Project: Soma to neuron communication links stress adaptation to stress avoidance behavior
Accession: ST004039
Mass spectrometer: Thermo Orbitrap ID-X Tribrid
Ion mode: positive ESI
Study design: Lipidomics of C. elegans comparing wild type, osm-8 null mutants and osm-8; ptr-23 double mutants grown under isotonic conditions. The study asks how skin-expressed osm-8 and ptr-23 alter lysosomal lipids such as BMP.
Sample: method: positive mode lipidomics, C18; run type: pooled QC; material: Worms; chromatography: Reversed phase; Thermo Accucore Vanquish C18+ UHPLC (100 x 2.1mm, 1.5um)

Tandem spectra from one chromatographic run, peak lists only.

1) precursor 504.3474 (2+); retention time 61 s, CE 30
113.0596 (8), 119.0854 (7), 123.1071 (8), 123.1165 (36), 140.1432 (28), 202.1066 (24), 234.1772 (10), 284.1868 (11), 334.7273 (51), 335.2297 (12), 341.2441 (37), 354.2552 (7), 375.7674 (8), 485.2866 (14), 504.3493 (100), 585.3707 (31), 824.5271 (23), 825.5354 (12)

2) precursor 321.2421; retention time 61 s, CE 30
95.0852 (49), 113.0957 (43), 134.1708 (44), 303.2343 (62), 321.2447 (100)

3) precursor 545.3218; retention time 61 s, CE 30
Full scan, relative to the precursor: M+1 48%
119.0853 (3), 131.1177 (100), 460.5012 (4)

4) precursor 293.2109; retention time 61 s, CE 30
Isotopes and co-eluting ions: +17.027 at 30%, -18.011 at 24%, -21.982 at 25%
106.8931 (40), 123.0798 (48), 293.2137 (100)

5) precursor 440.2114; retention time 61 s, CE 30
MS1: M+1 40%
88.1120 (9), 109.1010 (6), 121.9830 (4), 440.2110 (100)

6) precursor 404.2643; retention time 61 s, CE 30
69.0336 (38), 86.9556 (36), 88.1120 (74), 97.0648 (33), 97.9155 (36), 105.0700 (100), 121.0650 (45), 213.1820 (37)

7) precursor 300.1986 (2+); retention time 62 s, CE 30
85.0648 (18), 102.0916 (12), 123.1170 (42), 143.0941 (77), 159.0661 (18), 184.1338 (17), 193.1384 (71), 193.6405 (16), 202.1074 (28), 216.1229 (66), 230.1401 (17), 234.1769 (13), 250.1546 (100), 250.6566 (22), 300.1999 (60), 302.1974 (24), 459.2701 (27), 460.2728 (11)

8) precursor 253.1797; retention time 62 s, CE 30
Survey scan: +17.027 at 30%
95.0851 (50), 109.1012 (54), 121.1007 (39), 123.0804 (48), 123.1166 (60), 125.0965 (51), 127.1121 (35), 137.0958 (57), 139.1107 (51), 149.1331 (54), 193.1589 (45), 235.1701 (100)

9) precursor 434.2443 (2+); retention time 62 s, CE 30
102.0909 (4), 107.0854 (4), 119.0853 (100), 120.0886 (64), 121.0920 (18), 123.1171 (4), 129.0552 (6), 135.0802 (30), 136.0834 (18), 137.0858 (8), 147.0648 (4), 148.0685 (3), 202.1078 (7), 284.6856 (3), 334.7283 (12), 335.2306 (3), 376.2595 (25), 417.2174 (6)

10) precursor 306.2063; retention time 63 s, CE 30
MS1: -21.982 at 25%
62.0344 (20), 113.0598 (26), 206.1176 (60), 217.8916 (21), 306.2083 (100)

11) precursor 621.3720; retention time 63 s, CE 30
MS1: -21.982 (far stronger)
76.0210 (11), 84.0406 (10), 184.0733 (28), 184.1690 (100), 185.1729 (40), 249.8681 (11), 299.2027 (13), 468.3500 (25)

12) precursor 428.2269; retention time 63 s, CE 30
67.9180 (36), 88.1124 (58), 166.2010 (32), 180.9273 (32), 185.0800 (33), 346.1517 (55), 428.2297 (100)

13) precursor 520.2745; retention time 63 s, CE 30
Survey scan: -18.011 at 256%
66.1618 (6), 70.3066 (6), 93.2464 (6), 106.0861 (17), 113.0594 (100), 133.6764 (6), 438.1981 (10)

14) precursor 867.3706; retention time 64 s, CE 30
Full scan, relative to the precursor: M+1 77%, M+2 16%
155.1661 (3), 171.8806 (3), 184.0722 (17), 437.1952 (12), 437.7138 (3), 453.1675 (100), 454.1698 (5), 720.7724 (3)

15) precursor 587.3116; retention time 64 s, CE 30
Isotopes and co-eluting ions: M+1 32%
123.1193 (7), 173.1073 (100), 245.8432 (6), 587.3114 (8)

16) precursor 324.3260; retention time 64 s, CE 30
57.0464 (4), 149.8469 (5), 168.0085 (4), 324.3266 (100)

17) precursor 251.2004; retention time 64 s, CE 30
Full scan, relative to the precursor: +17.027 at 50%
109.1003 (58), 123.0807 (85), 196.8757 (56), 251.2021 (100)

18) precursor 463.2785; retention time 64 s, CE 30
88.1119 (100), 119.0849 (5), 120.0886 (3)

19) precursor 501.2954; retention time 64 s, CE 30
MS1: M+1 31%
87.0914 (17), 88.1119 (100)

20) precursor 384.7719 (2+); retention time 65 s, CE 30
85.0649 (10), 88.1119 (18), 89.6637 (7), 97.0650 (8), 102.0911 (39), 109.1019 (7), 123.1167 (18), 184.1333 (8), 184.1700 (7), 193.1381 (8), 234.1785 (26), 284.6837 (11), 314.7114 (7), 334.7270 (55), 335.2294 (26), 384.7714 (100), 585.3762 (17), 628.4179 (8)

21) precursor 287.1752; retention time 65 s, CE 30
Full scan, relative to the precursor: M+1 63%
51.6682 (9), 66.4967 (7), 133.0764 (20), 185.4362 (8), 187.0858 (8), 287.1744 (100)

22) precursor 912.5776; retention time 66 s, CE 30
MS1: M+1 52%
102.0911 (56), 123.1172 (16), 166.1604 (11), 184.0732 (96), 246.1331 (26), 302.1955 (8), 328.2132 (10), 385.2686 (17), 467.3507 (15), 611.3930 (10), 750.5192 (8), 912.5778 (100)

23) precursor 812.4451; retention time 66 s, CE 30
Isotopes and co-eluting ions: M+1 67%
184.0735 (8), 398.2415 (100), 399.2443 (4)

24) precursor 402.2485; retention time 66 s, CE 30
65.4863 (42), 85.9159 (45), 88.1121 (100), 104.1062 (48), 129.6317 (43), 152.2550 (46), 157.2464 (45), 275.4409 (45)

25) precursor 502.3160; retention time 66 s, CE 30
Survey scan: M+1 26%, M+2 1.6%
88.1120 (100)

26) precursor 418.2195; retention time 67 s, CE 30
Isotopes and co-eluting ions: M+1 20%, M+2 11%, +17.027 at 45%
119.0853 (100), 120.0886 (96), 121.0920 (27), 122.0953 (5)

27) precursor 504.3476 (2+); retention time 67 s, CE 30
113.0597 (8), 123.1168 (11), 140.1431 (20), 184.1698 (7), 202.1068 (15), 284.1852 (9), 312.7156 (9), 334.7279 (38), 335.2291 (8), 341.2430 (15), 353.7537 (16), 354.2546 (6), 375.7682 (8), 454.3069 (18), 485.2831 (8), 504.3482 (100), 585.3737 (13), 824.5291 (8)

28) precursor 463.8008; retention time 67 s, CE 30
88.1119 (100), 89.1151 (4), 102.0911 (5), 119.0853 (4), 120.0887 (4), 123.1168 (3), 463.8004 (3)

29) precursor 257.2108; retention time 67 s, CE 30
54.7483 (36), 57.3477 (35), 60.2421 (34), 70.4348 (32), 80.7843 (30), 85.0757 (100), 93.9197 (32), 150.6106 (33), 159.6682 (38), 181.1138 (35)

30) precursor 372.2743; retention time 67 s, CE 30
67.0931 (69), 88.1120 (100)

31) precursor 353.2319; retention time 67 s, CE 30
67.3389 (78), 91.0653 (89), 93.6926 (100), 120.1563 (79), 168.8139 (88)

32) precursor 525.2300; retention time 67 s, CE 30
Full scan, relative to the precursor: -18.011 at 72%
111.0909 (16), 158.1517 (9), 283.1161 (12), 305.8235 (11), 355.1358 (26), 366.0526 (11), 412.8621 (11), 448.9139 (11), 525.2260 (100)

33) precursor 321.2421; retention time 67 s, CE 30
116.0784 (63), 123.1166 (84), 137.9248 (57), 139.1116 (65), 153.2023 (55), 264.0127 (67), 321.2447 (100)

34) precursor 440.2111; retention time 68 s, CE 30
52.9958 (6), 116.0304 (7), 252.0011 (7), 440.2097 (100)

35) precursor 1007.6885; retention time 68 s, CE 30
140.1436 (10), 184.0741 (8), 184.1704 (29), 254.0688 (6), 341.2451 (10), 362.0594 (6), 385.2709 (9), 423.3225 (13), 624.4261 (8), 866.7781 (6), 1007.6891 (100)

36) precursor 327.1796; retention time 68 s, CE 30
98.9838 (100), 121.1017 (39), 280.3258 (40), 325.1283 (46)

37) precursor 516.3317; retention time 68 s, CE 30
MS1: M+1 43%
102.1275 (100)

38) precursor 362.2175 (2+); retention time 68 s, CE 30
87.2571 (38), 99.0437 (100), 102.0918 (54), 111.0796 (43), 113.0598 (64), 124.9247 (40), 134.2123 (41), 184.1690 (85), 474.5525 (43)

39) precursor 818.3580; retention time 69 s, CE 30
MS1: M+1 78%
113.0595 (100), 135.0803 (4), 173.0964 (15), 184.0736 (11), 191.1069 (3), 305.1547 (3)

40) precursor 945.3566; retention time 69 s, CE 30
142.0337 (17), 184.0733 (100), 204.9591 (17), 267.9102 (20), 453.7646 (20), 469.1195 (25), 471.1338 (42), 531.1499 (24), 599.8024 (22)

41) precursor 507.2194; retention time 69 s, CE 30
58.0239 (5), 115.0385 (5), 123.1164 (37), 236.1031 (70), 253.1302 (7), 293.1612 (100), 319.1769 (8), 415.8405 (5)

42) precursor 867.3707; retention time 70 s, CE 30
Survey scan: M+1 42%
184.0733 (14), 437.1943 (18), 453.1675 (100)

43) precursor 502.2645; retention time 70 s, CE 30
88.1120 (100)

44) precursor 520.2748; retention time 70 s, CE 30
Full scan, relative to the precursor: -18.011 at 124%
63.3408 (7), 69.7368 (6), 88.3564 (5), 106.0862 (28), 113.0594 (100), 149.2800 (6), 438.1961 (13)

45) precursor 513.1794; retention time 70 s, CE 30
89.0593 (34), 100.1123 (71), 102.0913 (85), 123.1164 (33), 124.9906 (40), 185.0123 (61), 216.1227 (34), 259.0648 (53), 277.0756 (48), 453.1571 (87), 471.1693 (52), 513.1790 (100)

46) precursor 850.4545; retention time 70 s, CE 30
437.1931 (100)

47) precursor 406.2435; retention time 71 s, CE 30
55.5244 (68), 72.0636 (87), 72.2193 (69), 86.6344 (67), 114.2736 (84), 131.6606 (73), 257.0478 (100)

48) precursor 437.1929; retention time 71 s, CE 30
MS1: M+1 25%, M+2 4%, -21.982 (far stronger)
303.1210 (1), 437.1932 (100)

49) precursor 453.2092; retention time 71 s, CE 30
128.9735 (24), 283.1155 (100), 381.1890 (50), 435.7462 (25)

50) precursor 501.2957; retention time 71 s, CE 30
87.0915 (14), 88.1119 (100)

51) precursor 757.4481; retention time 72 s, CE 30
119.9953 (7), 123.1166 (29), 184.0734 (17), 216.1229 (49), 260.1493 (77), 298.2008 (48), 321.3002 (8), 329.2067 (8), 437.1938 (15), 438.2014 (9), 543.3271 (32), 757.4465 (100)

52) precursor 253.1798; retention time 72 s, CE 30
109.1014 (99), 137.1330 (100), 177.1254 (94), 181.1574 (80), 214.2371 (83), 235.8774 (91), 253.1815 (81)

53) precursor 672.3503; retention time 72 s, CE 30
86.0967 (6), 117.9399 (6), 123.1147 (6), 184.0732 (100), 190.9923 (5), 493.8569 (6)

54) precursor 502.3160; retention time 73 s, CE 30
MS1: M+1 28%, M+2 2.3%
88.1120 (100)

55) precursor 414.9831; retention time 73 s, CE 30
119.0854 (100)

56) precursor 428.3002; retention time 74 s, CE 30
60.0794 (71), 88.1123 (100), 107.0232 (84), 150.8975 (76)

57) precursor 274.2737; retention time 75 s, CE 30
113.0596 (20), 122.0145 (20), 141.0921 (19), 221.1184 (35), 239.1278 (44), 274.2747 (100)

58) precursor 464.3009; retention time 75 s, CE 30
102.0911 (37), 120.0886 (28), 123.1165 (75), 216.1232 (100), 250.1303 (31), 260.1492 (30), 306.6955 (27)

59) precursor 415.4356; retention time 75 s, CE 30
119.0854 (100), 120.0887 (6)

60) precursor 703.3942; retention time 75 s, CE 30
146.8512 (23), 184.0737 (100), 219.9773 (21), 289.1909 (46), 350.3358 (22)

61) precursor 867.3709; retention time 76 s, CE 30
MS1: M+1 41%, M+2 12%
184.0726 (26), 437.1932 (15), 453.1668 (100)

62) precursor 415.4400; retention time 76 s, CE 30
119.0854 (100), 120.0886 (6)

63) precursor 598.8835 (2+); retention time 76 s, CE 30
166.1592 (13), 184.1702 (32), 185.1654 (10), 202.1072 (15), 216.1240 (20), 227.5069 (11), 291.9221 (10), 298.2044 (17), 346.1480 (10), 447.7899 (34), 548.3306 (17), 548.8429 (17), 598.8818 (100), 729.4183 (18), 964.5905 (11), 1012.5959 (27), 1013.6014 (20), 1057.3364 (11)

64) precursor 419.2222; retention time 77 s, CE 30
119.0856 (90), 120.0890 (100), 121.0920 (39), 236.1022 (55)

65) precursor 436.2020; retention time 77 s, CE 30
52.7425 (63), 63.5846 (56), 78.2827 (58), 96.9235 (55), 105.2614 (66), 120.0884 (100), 126.5142 (49), 212.6680 (62), 303.1200 (96)

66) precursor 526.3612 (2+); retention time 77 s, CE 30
123.1165 (18), 128.1068 (6), 184.1695 (5), 202.1068 (12), 284.1859 (9), 302.1958 (5), 334.7272 (12), 375.7661 (20), 376.2686 (8), 385.2702 (12), 467.3481 (5), 485.2844 (9), 526.3610 (100), 567.3620 (5), 585.3736 (7), 868.3411 (3), 868.5510 (48), 869.5531 (17)

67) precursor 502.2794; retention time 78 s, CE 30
88.1119 (100)

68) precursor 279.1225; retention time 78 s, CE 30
72.8801 (35), 149.0235 (100), 149.1333 (40), 151.1116 (58), 223.0773 (42), 279.1248 (52)

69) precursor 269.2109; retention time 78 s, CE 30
74.8762 (54), 97.0634 (51), 99.0804 (50), 109.1008 (100), 121.1002 (60), 123.0807 (60), 137.1324 (83)

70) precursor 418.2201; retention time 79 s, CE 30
88.1120 (41), 119.0852 (93), 120.0885 (100), 121.0919 (26)

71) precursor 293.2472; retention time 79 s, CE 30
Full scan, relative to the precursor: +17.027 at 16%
76.0089 (67), 109.1016 (91), 121.1015 (92), 121.9777 (72), 123.0802 (82), 293.2499 (100)

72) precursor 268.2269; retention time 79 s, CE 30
126.8494 (40), 192.1747 (87), 250.2162 (100), 268.2283 (73)

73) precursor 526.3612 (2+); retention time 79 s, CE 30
123.1165 (47), 184.1693 (16), 202.1070 (21), 284.1857 (23), 375.7649 (18), 376.2686 (53), 376.7703 (11), 385.2704 (14), 386.2705 (11), 435.2816 (11), 526.3597 (17), 527.8660 (29), 567.3624 (16), 585.3724 (11), 586.3831 (12), 868.5503 (31), 869.5542 (100), 870.5626 (29)

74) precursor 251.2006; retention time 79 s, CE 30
123.0807 (100), 167.1056 (57), 245.2164 (52), 251.2033 (75)
